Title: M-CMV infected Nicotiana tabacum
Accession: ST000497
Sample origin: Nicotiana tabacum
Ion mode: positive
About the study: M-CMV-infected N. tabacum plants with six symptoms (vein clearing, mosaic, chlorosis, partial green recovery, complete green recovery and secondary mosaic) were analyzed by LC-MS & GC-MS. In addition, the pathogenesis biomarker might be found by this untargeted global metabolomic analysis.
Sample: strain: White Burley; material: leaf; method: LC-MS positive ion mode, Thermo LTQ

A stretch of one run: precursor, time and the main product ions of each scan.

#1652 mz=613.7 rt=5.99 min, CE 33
strong (>30%): 521.6 595.6
medium (5-30%): 333.4 335.3 337.3 355.4 475.6 489.4 503.6 522.5 529.5 539.7 540.8 543.7 577.7 596.8
weak (<5%): 517.6 557.6

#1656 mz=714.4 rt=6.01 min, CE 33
strong (>30%): 696.6
medium (5-30%): 534.6

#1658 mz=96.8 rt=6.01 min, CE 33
strong (>30%): 95.9
medium (5-30%): 96.8

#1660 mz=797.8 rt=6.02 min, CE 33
strong (>30%): 519.4
medium (5-30%): 520.5
weak (<5%): 617.7

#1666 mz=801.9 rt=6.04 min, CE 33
strong (>30%): 521.4
medium (5-30%): 522.5

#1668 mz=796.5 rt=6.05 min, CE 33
strong (>30%): 519.4 617.8
medium (5-30%): 337.5 599.8 617.2

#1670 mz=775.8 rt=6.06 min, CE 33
strong (>30%): 497.5 519.4
medium (5-30%): 498.6 520.5

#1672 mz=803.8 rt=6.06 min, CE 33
strong (>30%): 521.6 522.6
medium (5-30%): 523.6

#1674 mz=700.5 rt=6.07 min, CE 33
strong (>30%): 683.4

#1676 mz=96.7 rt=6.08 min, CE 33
strong (>30%): 97.0
weak (<5%): 69.0

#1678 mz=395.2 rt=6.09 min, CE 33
strong (>30%): 152.9
medium (5-30%): 264.8

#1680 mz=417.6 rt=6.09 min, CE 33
strong (>30%): 305.2
medium (5-30%): 306.3 334.4 400.2
weak (<5%): 175.0 335.5 371.2 384.4 396.5

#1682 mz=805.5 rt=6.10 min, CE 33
strong (>30%): 519.6 520.6 521.6 522.5 523.5 524.6 525.5
medium (5-30%): 526.5

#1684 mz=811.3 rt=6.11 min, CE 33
strong (>30%): 417.4

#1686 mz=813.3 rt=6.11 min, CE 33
strong (>30%): 417.4
medium (5-30%): 418.4

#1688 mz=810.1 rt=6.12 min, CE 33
strong (>30%): 497.4 552.8 629.1 779.3
medium (5-30%): 369.7 483.8 492.6 498.6 499.3 503.7 506.5 511.7 528.2 539.6 543.7 764.9 777.7 794.2

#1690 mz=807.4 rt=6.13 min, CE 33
strong (>30%): 317.1 394.5 435.2 449.4 497.3 520.3 521.7 524.5 526.5 529.6 549.5 591.8 592.7 615.5 628.4 633.6 660.4 725.3

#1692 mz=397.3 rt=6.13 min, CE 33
strong (>30%): 153.0 153.9 265.9
medium (5-30%): 265.1
weak (<5%): 154.9 264.3

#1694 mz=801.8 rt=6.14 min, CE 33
strong (>30%): 519.5 523.5
medium (5-30%): 520.5 524.5

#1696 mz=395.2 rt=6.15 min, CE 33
strong (>30%): 153.0
medium (5-30%): 264.2 265.0
weak (<5%): 152.1

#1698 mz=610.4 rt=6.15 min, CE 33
strong (>30%): 313.4 337.4 355.1 575.7
medium (5-30%): 221.1 263.3 267.1 281.2 285.0 356.1 371.2 593.6

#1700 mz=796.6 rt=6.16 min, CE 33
strong (>30%): 519.5 617.8
medium (5-30%): 335.4 339.4 521.6 523.7 551.8 599.8 617.2 778.6
weak (<5%): 549.5

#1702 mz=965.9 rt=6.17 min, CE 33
strong (>30%): 681.6 687.5
medium (5-30%): 519.4 682.6 688.6 803.8

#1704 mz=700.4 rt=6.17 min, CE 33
strong (>30%): 683.5
medium (5-30%): 357.3 429.3 680.8 681.7 682.8

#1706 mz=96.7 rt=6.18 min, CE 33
strong (>30%): 96.0 96.9

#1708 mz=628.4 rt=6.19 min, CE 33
strong (>30%): 313.4 341.4 516.5 592.7 593.8 609.9
medium (5-30%): 258.3 259.3 277.4 305.2 317.4 355.4 373.5 404.3 517.6 575.8 610.7 611.6

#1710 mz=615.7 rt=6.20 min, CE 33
strong (>30%): 359.4
medium (5-30%): 303.3 313.3 314.2 335.4 337.4 341.2 357.4 358.4 360.4 579.7
weak (<5%): 580.7

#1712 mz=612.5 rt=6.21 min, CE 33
strong (>30%): 313.3 314.3 337.5 338.4 576.8
medium (5-30%): 263.3 264.4 356.3 576.0 577.8 593.8 594.6
weak (<5%): 355.2 593.1

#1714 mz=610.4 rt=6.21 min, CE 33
strong (>30%): 313.4 337.4 575.7
medium (5-30%): 263.3 593.6
weak (<5%): 331.4

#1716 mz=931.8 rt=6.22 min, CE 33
strong (>30%): 653.6 681.5
medium (5-30%): 491.4 654.6 682.6 769.7

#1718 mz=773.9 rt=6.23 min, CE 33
strong (>30%): 493.5 521.5
medium (5-30%): 494.6 495.5 519.6 520.7 522.6
weak (<5%): 496.5

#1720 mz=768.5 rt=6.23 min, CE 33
strong (>30%): 589.7
medium (5-30%): 337.4 571.7
weak (<5%): 733.7

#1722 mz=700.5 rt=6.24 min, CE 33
strong (>30%): 683.4
medium (5-30%): 429.3
weak (<5%): 357.2 681.5

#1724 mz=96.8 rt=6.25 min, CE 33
strong (>30%): 96.9
medium (5-30%): 95.1

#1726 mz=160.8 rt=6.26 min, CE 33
strong (>30%): 128.8
medium (5-30%): 143.0

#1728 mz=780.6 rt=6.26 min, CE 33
strong (>30%): 465.4 481.4 482.7 500.5 501.8 502.6 507.7 518.5 520.3 522.6 591.2 591.9 733.9 743.8 745.9 748.2 762.7 763.5

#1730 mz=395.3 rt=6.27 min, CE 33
strong (>30%): 153.0 264.9

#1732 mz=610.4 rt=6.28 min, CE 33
strong (>30%): 313.4 337.4 355.2 575.8
medium (5-30%): 263.3 267.0 356.2 575.1 591.7 593.0 593.8
weak (<5%): 331.1

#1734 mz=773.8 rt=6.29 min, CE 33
strong (>30%): 495.3 519.5
medium (5-30%): 493.5 496.5 520.5 521.5

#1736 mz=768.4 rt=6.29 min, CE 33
strong (>30%): 571.7 589.6
medium (5-30%): 311.4 335.5 733.7

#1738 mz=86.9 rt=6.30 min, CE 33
strong (>30%): 86.9
weak (<5%): 69.0

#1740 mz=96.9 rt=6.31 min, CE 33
strong (>30%): 95.9 97.0

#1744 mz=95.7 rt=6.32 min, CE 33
strong (>30%): 95.9
weak (<5%): 82.9

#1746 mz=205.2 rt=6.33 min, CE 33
strong (>30%): 186.0 187.0
medium (5-30%): 148.9 169.0 170.1 187.8

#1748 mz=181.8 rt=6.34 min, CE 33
strong (>30%): 134.0 149.8
medium (5-30%): 133.1 135.1 149.0 163.1 164.1 167.9

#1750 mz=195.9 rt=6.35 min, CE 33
strong (>30%): 164.0
medium (5-30%): 163.1
weak (<5%): 177.1 181.9

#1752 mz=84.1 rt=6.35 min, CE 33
strong (>30%): 83.9

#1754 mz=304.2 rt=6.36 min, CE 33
strong (>30%): 286.8
medium (5-30%): 199.1

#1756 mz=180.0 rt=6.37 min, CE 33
strong (>30%): 131.9 133.0 134.0 163.0
medium (5-30%): 134.9 147.9 151.1 161.1 162.1
weak (<5%): 147.1 152.2

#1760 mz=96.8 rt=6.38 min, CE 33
strong (>30%): 96.8
weak (<5%): 68.9

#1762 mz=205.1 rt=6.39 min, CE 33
strong (>30%): 170.0 185.9 187.0
medium (5-30%): 149.0 169.0 187.9

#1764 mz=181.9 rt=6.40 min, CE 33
strong (>30%): 133.0 134.0 135.0 149.8
medium (5-30%): 149.0 163.0 164.0 167.7

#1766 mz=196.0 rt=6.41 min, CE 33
strong (>30%): 164.1
weak (<5%): 163.2 181.7

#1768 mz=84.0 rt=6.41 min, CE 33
strong (>30%): 83.8
weak (<5%): 83.0

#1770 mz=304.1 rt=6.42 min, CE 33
strong (>30%): 286.4 287.1
medium (5-30%): 198.9

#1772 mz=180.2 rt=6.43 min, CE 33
strong (>30%): 133.0 134.0 163.0
medium (5-30%): 131.9 135.0 148.0 151.1 161.0 162.2

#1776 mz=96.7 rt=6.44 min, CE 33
strong (>30%): 95.9 97.0

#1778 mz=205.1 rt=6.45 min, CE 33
strong (>30%): 186.2 187.1
medium (5-30%): 149.0 168.8 170.0 188.0

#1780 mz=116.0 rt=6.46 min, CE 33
strong (>30%): 83.9 115.9
medium (5-30%): 96.8

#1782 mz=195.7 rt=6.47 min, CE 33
strong (>30%): 163.8
weak (<5%): 177.1 181.7

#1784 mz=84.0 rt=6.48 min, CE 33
strong (>30%): 83.9

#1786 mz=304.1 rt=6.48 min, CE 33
strong (>30%): 286.7
medium (5-30%): 199.0

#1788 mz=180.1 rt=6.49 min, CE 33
strong (>30%): 133.0 134.0 162.9
medium (5-30%): 131.9 135.0 151.1 161.1
weak (<5%): 147.0 148.0

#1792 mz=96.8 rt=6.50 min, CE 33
strong (>30%): 96.0 96.9

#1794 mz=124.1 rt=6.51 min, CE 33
strong (>30%): 107.0 123.9
medium (5-30%): 68.0

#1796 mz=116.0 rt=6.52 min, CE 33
strong (>30%): 83.9 116.0
medium (5-30%): 96.9
weak (<5%): 82.9 87.0

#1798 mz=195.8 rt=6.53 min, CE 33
strong (>30%): 163.9
weak (<5%): 181.8

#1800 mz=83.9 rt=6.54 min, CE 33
strong (>30%): 84.0

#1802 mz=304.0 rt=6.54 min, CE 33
strong (>30%): 286.9
medium (5-30%): 198.9 286.2

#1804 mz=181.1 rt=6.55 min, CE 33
strong (>30%): 133.0 134.0 163.1
medium (5-30%): 132.1 135.0 149.0 162.0

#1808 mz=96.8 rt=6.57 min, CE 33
strong (>30%): 95.9 96.9

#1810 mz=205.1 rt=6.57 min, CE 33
strong (>30%): 186.1 187.0
medium (5-30%): 149.0 169.0 170.1 188.1

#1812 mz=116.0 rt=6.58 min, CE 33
strong (>30%): 83.8 115.9
medium (5-30%): 96.9

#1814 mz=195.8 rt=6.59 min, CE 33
strong (>30%): 163.9
medium (5-30%): 163.3 181.7
